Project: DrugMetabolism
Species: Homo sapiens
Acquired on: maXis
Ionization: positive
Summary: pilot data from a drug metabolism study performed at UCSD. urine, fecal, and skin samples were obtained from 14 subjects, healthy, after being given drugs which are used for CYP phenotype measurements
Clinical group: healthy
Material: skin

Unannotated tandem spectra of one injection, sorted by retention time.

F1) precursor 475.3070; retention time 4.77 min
475.3073, 50
473.3456, 100
472.7993, 1
472.2937, 1
177.1116, 1
133.0830, 3
89.0550, 2

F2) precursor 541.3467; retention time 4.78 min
541.3456, 100
539.4019, 2
539.3558, 2
538.8415, 3
538.3418, 2
221.1384, 2
199.1255, 1
188.1028, 2
177.1116, 2
166.0907, 2
144.0737, 2
133.0835, 9
99.1122, 2
89.0552, 3

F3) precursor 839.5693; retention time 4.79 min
839.5691, 100
837.6214, 1
837.5371, 1
836.4929, 1
835.6241, 1

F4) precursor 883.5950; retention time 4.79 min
883.5944, 100
881.5199, 1
880.6602, 1
879.6374, 1
879.5433, 1

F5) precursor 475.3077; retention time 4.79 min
475.3062, 75
473.3448, 100
472.8028, 1
472.2954, 1
429.3366, 1
177.1091, 2
155.0964, 1
133.0828, 3
89.0546, 3

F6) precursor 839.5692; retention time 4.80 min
839.5692, 100
837.5513, 1
836.6191, 1
835.6191, 1

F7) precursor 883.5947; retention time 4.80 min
883.5955, 100
881.5311, 1
880.6397, 1
879.6432, 1

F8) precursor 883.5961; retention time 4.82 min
883.5956, 100
880.6525, 1
879.6376, 1

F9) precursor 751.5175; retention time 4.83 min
751.5173, 100
751.3986, 1

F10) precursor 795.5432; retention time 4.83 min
795.5436, 100
791.5922, 1

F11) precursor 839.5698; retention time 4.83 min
839.5696, 100
836.6227, 1
835.6198, 1

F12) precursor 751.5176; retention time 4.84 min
751.5167, 100

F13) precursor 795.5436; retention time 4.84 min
795.5430, 100
791.5919, 1

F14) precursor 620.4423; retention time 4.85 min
620.4426, 100
540.0052, 4
477.9883, 2

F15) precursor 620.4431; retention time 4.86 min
620.4430, 100
540.0078, 3

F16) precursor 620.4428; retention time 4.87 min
620.4425, 100
540.0062, 2

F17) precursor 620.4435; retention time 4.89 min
620.4424, 100
540.0066, 2

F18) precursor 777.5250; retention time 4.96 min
447.2404, 3
446.2353, 19
445.2323, 100
389.1698, 1
357.2881, 3
356.2842, 18
355.2820, 78
315.1017, 2

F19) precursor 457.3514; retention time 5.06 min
457.3509, 100
455.3516, 11
438.3483, 1
437.3414, 2
233.1534, 1
229.1583, 2
208.1771, 1
207.1745, 4
189.1624, 1

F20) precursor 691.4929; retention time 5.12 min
691.4952, 100
689.5361, 3
689.4221, 13
689.3585, 3
688.4542, 6
451.2675, 4
415.2386, 3
407.2476, 4
397.2210, 4
261.1058, 3
227.1259, 3
224.0885, 3
184.0857, 4
123.0388, 3

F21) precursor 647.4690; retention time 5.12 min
647.4688, 100
645.4351, 17
645.4003, 16
644.4367, 4
644.3859, 5
590.3646, 3
439.3340, 5
377.2257, 5
337.1000, 5
284.2629, 5
283.2648, 12
257.8163, 3
235.1505, 3
133.0842, 5

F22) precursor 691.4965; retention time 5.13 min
691.4953, 100
689.4316, 7
688.4613, 3
688.4268, 3
688.3351, 2
677.4566, 2
507.3657, 3
451.2678, 10
451.2300, 2
397.2258, 2
372.3032, 2
267.1555, 3
261.1069, 2
121.1095, 2

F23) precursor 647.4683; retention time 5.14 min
647.4703, 100
645.4405, 9
645.3934, 9
644.5679, 2
644.4460, 2
644.3574, 2
338.1012, 2
337.1052, 12
333.1635, 5
325.1983, 2
283.2704, 2
177.0996, 2
161.1303, 2
133.0917, 2

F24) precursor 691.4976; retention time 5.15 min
691.4943, 100
689.9460, 1
689.7571, 2
689.4790, 2
689.4135, 5
688.9800, 1
688.4444, 3
451.2710, 2
365.1380, 2
229.1308, 2
227.1287, 1
183.1042, 1
133.0835, 1
102.0627, 1

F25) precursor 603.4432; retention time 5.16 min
603.4442, 100
601.5413, 1
601.4066, 5
600.9649, 1
600.3864, 2
600.3281, 1
377.2267, 1
366.1307, 1
358.1841, 1
357.2013, 1
319.1487, 1
295.2598, 1
254.1418, 1
180.1470, 1

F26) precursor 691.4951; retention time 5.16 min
691.4955, 100
689.5240, 2
689.4188, 5
689.4049, 4
688.5438, 1
688.4692, 2
688.4168, 1
687.4750, 2
528.4266, 1
510.4069, 3
493.4005, 1
365.1362, 2
337.1029, 3
186.9850, 1

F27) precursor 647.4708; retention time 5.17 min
647.4698, 100
645.4304, 6
645.2960, 1
644.4391, 2
467.3451, 1
337.1061, 6
304.2050, 1
275.2004, 1
257.1065, 1
235.1208, 1
215.1561, 1
177.1128, 1
151.1104, 1
133.0968, 1

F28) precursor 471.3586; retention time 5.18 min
471.3600, 100
469.3378, 6
468.3752, 2
455.3308, 2
454.3439, 9
453.3351, 26
426.3422, 6
425.3438, 10
383.3313, 5
259.2024, 3
203.1788, 2
191.1871, 2
143.0701, 2
135.1152, 2

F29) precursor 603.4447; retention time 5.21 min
603.4445, 100
601.4237, 4
601.3949, 3
601.3258, 1
600.9264, 1
569.4170, 1
394.3780, 1
288.2331, 1
265.1468, 1
261.1082, 1
253.1141, 1
155.0987, 1
151.1069, 1
118.0933, 1

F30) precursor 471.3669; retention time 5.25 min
471.3644, 100
469.3508, 3
469.3097, 2
456.3570, 3
455.3510, 10
453.3226, 2
438.3474, 2
437.3358, 5
411.3267, 3
281.2503, 3
223.1662, 1
205.1570, 2
171.1015, 2
125.0941, 2

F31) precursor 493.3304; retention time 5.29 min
493.3324, 100
491.3677, 37
491.3291, 54
467.3118, 21
450.3011, 17
449.3091, 18
441.1938, 16
295.2248, 13
277.2193, 13
199.1504, 12
177.1182, 12
149.1291, 12
139.1164, 14
117.0888, 15

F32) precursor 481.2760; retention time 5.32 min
481.2767, 100
479.3958, 9
479.3449, 12
478.3339, 6
462.3649, 6
461.3643, 20
444.3503, 8
443.3542, 41
426.3447, 6
425.3433, 13
283.1724, 11
221.1158, 10
133.0837, 16
89.0552, 15

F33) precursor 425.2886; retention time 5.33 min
425.2891, 100
423.2876, 4
327.2422, 3
325.1798, 3
289.1849, 3
286.0633, 4
284.1424, 3
241.1964, 3
221.2259, 4
217.1938, 4
191.1738, 3
148.1183, 3
125.1341, 3
105.0277, 2

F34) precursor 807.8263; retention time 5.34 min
807.8251, 100
806.2606, 2
806.1788, 6
805.8391, 7
805.5213, 7
804.8594, 2
804.5072, 16
803.5159, 9
312.2952, 2
311.2953, 16
309.1669, 2
232.1295, 2
188.1006, 2
166.0882, 2

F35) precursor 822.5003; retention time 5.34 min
822.5013, 100
820.8459, 6
820.5228, 10
819.5322, 6
818.5128, 5
669.4418, 3
365.1425, 3
343.2488, 3
311.2928, 20
265.1647, 4
254.1429, 4
210.1174, 3
188.1044, 3
89.0532, 5

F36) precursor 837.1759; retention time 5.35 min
837.1792, 100
835.5167, 28
835.1913, 14
835.0651, 8
833.5156, 20
808.1451, 11
778.8078, 9
778.4641, 8
601.3146, 11
427.2512, 7
312.2970, 11
311.2926, 23
261.1319, 8
188.1044, 13

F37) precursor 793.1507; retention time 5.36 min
793.1517, 100
791.5027, 18
791.1666, 10
790.8370, 2
790.5125, 2
789.5181, 4
312.2976, 3
311.2939, 12
221.1378, 1
210.1208, 1
177.1077, 2
144.0732, 2
133.0804, 1
89.0557, 2

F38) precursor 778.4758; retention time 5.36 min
778.4735, 100
776.8245, 11
776.5591, 2
776.4869, 10
775.5536, 2
775.5121, 2
775.4644, 4
463.3130, 2
311.2928, 11
188.1009, 2
177.1145, 2
166.0881, 2
144.0749, 3
133.0820, 4

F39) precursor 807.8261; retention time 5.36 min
807.8238, 100
806.1768, 11
805.8258, 13
805.5743, 5
805.5134, 15
805.0063, 9
804.5096, 24
803.5588, 6
803.5128, 13
463.3204, 5
312.2993, 4
311.2950, 16
166.0897, 4
133.0833, 4

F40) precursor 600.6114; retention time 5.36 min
600.6109, 100
598.4265, 13
597.4636, 21
597.3913, 13
597.3521, 10
581.4184, 12
527.2328, 17
508.4115, 10
507.4157, 19
411.3441, 9
401.2200, 11
365.1301, 13
311.2890, 21
89.0532, 9

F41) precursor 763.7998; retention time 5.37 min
763.7979, 100
762.1477, 15
761.8142, 8
761.5024, 2
761.4474, 1
760.4879, 4
756.1440, 2
639.3557, 1
312.2997, 3
311.2955, 13
221.1391, 1
177.1105, 2
133.0844, 2
89.0556, 2

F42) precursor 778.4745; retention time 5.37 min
778.4730, 100
776.8185, 9
776.4854, 8
775.5137, 3
771.1426, 3
763.4587, 2
631.4261, 2
435.2106, 2
337.1021, 2
312.2952, 4
311.2946, 12
210.1163, 2
133.0809, 4
89.0525, 2

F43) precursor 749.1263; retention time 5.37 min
749.1238, 100
747.4687, 13
747.1427, 9
745.4701, 2
312.2982, 2
311.2969, 18
254.1477, 2
221.1375, 2
210.1158, 2
188.1026, 3
175.1008, 2
166.0891, 1
133.0830, 4
89.0551, 2

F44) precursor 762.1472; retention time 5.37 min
762.1496, 71
760.4943, 32
759.4921, 29
758.9238, 17
758.4124, 16
485.3036, 10
338.1067, 8
312.2997, 36
311.2959, 100
188.1000, 11
177.1069, 20
166.0882, 12
144.0750, 20
133.0843, 19

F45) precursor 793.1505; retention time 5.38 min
793.1466, 100
791.5026, 35
791.4387, 13
791.1711, 23
790.9899, 10
790.5307, 13
790.4904, 10
789.4802, 32
749.1263, 11
351.2089, 12
311.2973, 20
221.1192, 11
166.0902, 12
133.0866, 10

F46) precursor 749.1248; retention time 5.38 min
749.1234, 100
747.4697, 16
747.4104, 1
747.1317, 10
746.5058, 1
746.1412, 1
745.5310, 1
313.3035, 1
312.2979, 2
311.2947, 10
254.1405, 1
188.1027, 1
166.0877, 3
133.0864, 1

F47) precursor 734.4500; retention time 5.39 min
734.4488, 100
732.7965, 7
732.4609, 8
731.4748, 2
316.8507, 1
312.2980, 2
311.2946, 11
254.1379, 1
210.1174, 1
188.1003, 1
177.1099, 2
166.0871, 1
144.0736, 2
133.0812, 2

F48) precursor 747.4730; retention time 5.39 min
747.4661, 84
745.5101, 25
745.4754, 33
745.3759, 10
744.9521, 11
742.1373, 10
343.2432, 11
312.2966, 22
311.2913, 100
276.1624, 10
210.1156, 10
188.1041, 15
177.1093, 16
89.0555, 10

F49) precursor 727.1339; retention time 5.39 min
725.4269, 16
725.1024, 18
724.7631, 10
724.4258, 8
705.4354, 7
421.2497, 8
387.2722, 7
312.2997, 27
311.2954, 100
221.1379, 9
177.1108, 11
166.0894, 15
133.0851, 40
89.0538, 9

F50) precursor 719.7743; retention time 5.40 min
719.7737, 100
718.1209, 10
717.7839, 9
717.4857, 3
716.4565, 1
712.4414, 1
712.1160, 1
312.2969, 2
311.2942, 10
188.1008, 1
177.1115, 2
166.0858, 1
133.0859, 1
89.0543, 1

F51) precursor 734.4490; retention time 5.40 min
734.4470, 100
732.7944, 5
732.4645, 9
731.4852, 4
704.7692, 2
574.4697, 2
421.2577, 2
343.2453, 2
312.2948, 4
311.2950, 12
210.1158, 2
177.1128, 2
133.0848, 2
89.0569, 2

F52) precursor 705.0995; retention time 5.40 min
705.0967, 100
703.4445, 8
703.1082, 7
702.4572, 1
365.1402, 2
312.2973, 2
311.2941, 13
265.1616, 1
188.1030, 2
177.1101, 2
166.0885, 1
144.0738, 1
133.0820, 3
89.0536, 1

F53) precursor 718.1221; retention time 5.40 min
718.1246, 50
716.4655, 57
715.4484, 16
715.3818, 12
698.1055, 14
312.2998, 25
311.2943, 100
283.2585, 13
276.1568, 12
221.1404, 12
210.1171, 17
177.1080, 31
133.0839, 24
89.0539, 11

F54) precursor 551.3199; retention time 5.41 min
551.3178, 100
549.3736, 4
549.3030, 11
549.0748, 2
548.2608, 1
548.0490, 1
478.2514, 1
477.2450, 3
451.2773, 1
449.2442, 4
413.3195, 3
249.1454, 1
212.1231, 2
209.1164, 2

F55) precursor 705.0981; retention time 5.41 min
705.0977, 100
703.5233, 1
703.4466, 13
703.1119, 6
702.4530, 1
365.2682, 1
312.2939, 2
311.2943, 11
254.1402, 2
210.1155, 2
177.1130, 2
166.0884, 2
133.0839, 2
89.0555, 1

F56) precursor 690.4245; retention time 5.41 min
690.4227, 100
688.7703, 5
688.4398, 8
687.4598, 3
312.2925, 2
311.2961, 10
254.1434, 1
232.1273, 1
210.1176, 2
188.0998, 1
177.1140, 1
166.0905, 1
133.0820, 2
89.0552, 1

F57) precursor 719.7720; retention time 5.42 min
719.7720, 77
718.1239, 8
717.9637, 17
717.7762, 7
717.4659, 57
716.9615, 69
716.4607, 100
712.1063, 3
675.7434, 3
312.2942, 6
311.2961, 18
279.8223, 3
177.1138, 3
133.0867, 5

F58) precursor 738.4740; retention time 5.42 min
738.4734, 100
736.5236, 9
736.4999, 10
735.9935, 11
735.5215, 21
735.4510, 8
735.1165, 4
734.7794, 18
734.4473, 6
719.4459, 4
313.3209, 4
177.1108, 3
133.0822, 3
89.0543, 6

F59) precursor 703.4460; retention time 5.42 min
703.4475, 70
701.4749, 40
675.7429, 11
366.2666, 18
344.2487, 14
343.2464, 13
312.3000, 39
311.2929, 100
189.1061, 12
188.1017, 24
166.0836, 14
144.0752, 12
133.0802, 16
117.0871, 17

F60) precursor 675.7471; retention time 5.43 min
675.7473, 100
674.0983, 7
673.7628, 7
673.4821, 2
673.4335, 3
672.9332, 3
672.4369, 6
668.4212, 2
312.2967, 2
311.2946, 15
210.1165, 2
177.1104, 4
133.0860, 3
89.0557, 3
